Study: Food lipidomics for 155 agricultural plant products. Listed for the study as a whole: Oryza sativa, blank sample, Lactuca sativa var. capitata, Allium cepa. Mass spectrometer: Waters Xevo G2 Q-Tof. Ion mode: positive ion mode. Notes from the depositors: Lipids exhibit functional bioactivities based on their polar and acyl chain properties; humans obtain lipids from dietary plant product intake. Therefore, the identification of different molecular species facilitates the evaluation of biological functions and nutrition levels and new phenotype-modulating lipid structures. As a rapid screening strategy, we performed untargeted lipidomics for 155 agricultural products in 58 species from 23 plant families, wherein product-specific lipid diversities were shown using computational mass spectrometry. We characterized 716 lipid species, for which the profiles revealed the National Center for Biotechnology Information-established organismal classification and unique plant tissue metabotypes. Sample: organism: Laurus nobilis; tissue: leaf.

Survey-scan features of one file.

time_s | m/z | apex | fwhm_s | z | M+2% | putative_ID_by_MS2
293 | 758.639 | 1.1e4 | 6 | - | - |
293 | 482.492 | 7.9e3 | 7 | - | - |
296 | 536.462 | 1.2e4 | 5 | - | - |
296 | 151.076 | 3.3e3 | 4 | - | - |
296 | 875.523 | 2.9e3 | 7 | - | - |
297 | 784.655 | 7.1e3 | 7 | - | - |
297 | 781.686 | 6.1e3 | 4 | 1 | - |
297 | 799.640 | 3.9e3 | 6 | - | - |
297 | 873.522 | 2.7e3 | 15 | - | - |
297 | 782.679 | 3.5e3 | 3 | - | - |
298 | 798.640 | 7.0e3 | 4 | - | - |
299 | 788.607 | 2.8e3 | 5 | - | - |
301 | 622.537 | 7.4e3 | 5 | 1 | - |
303 | 663.450 | 3.5e4 | 6 | 1 | - |
303 | 721.498 | 6.7e3 | 8 | - | - |
303 | 830.663 | 6.7e3 | 7 | 1 | - |
303 | 789.691 | 2.8e3 | 6 | 1 | 33 |
305 | 610.537 | 9.8e4 | 6 | 1 | 10 | DG 34:2, C37H68O5 [M+NH4]+
305 | 748.654 | 2.3e4 | 8 | 1 | 21 |
305 | 575.501 | 8.3e3 | 7 | 1 | 11 |
305 | 337.272 | 6.3e3 | 6 | - | - |
305 | 615.493 | 5.9e3 | 6 | - | - |
305 | 593.509 | 4.8e3 | 6 | - | - |
305 | 652.581 | 4.7e3 | 9 | - | - |
305 | 624.550 | 3.1e3 | 8 | 1 | - |
306 | 732.663 | 5.7e3 | 10 | 1 | - |
308 | 679.613 | 2.4e4 | 9 | 1 | - |
308 | 565.563 | 1.5e4 | 5 | - | - |
308 | 784.656 | 1.2e4 | 7 | 1 | - |
308 | 697.623 | 1.1e4 | 8 | 1 | - |
308 | 636.556 | 8.2e3 | 12 | 1 | 15 |
308 | 774.697 | 3.9e3 | 9 | - | - |
308 | 773.685 | 3.7e3 | 7 | - | - |
310 | 885.547 | 1.7e4 | 7 | 1 | 22 |
314 | 893.536 | 9.0e5 | 8 | 1 | 37 |
314 | 894.431 | 8.2e3 | 7 | - | - |
314 | 895.409 | 4.6e3 | 7 | 1 | - |
316 | 892.529 | 6.8e4 | 6 | - | - |
317 | 907.518 | 4.9e3 | 7 | 1 | 64 |
317 | 937.529 | 3.5e3 | 7 | 1 | 53 |
